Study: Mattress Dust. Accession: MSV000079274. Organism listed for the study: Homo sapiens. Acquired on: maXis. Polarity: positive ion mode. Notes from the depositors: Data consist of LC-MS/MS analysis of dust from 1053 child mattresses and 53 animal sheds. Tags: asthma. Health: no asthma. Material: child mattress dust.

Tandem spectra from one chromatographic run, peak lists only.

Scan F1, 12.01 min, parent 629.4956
mz = 629.4960,627.4791
Rel. Int. = 100,3

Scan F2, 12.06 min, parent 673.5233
mz = 673.5219,671.5005,670.4985
Rel. Int. = 100,3,3

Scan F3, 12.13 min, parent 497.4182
mz = 497.4176,495.5675,494.5647,270.3166
Rel. Int. = 100,12,16,2

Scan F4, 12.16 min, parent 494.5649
mz = 494.5648,270.3153
Rel. Int. = 100,5

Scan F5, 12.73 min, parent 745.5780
mz = 745.5778
Rel. Int. = 100

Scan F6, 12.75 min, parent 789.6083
mz = 789.6060
Rel. Int. = 100

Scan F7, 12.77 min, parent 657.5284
mz = 657.5270
Rel. Int. = 100

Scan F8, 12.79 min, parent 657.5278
mz = 657.5279
Rel. Int. = 100

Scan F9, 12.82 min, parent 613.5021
mz = 613.5010,284.2692,283.2623
Rel. Int. = 100,1,1

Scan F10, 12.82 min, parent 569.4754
mz = 569.4756
Rel. Int. = 100

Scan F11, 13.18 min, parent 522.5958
mz = 522.5957,520.5787
Rel. Int. = 100,5

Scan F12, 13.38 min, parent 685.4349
mz = 685.4341,307.2610
Rel. Int. = 100,5

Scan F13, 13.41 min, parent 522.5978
mz = 522.5971,270.3183
Rel. Int. = 100,5
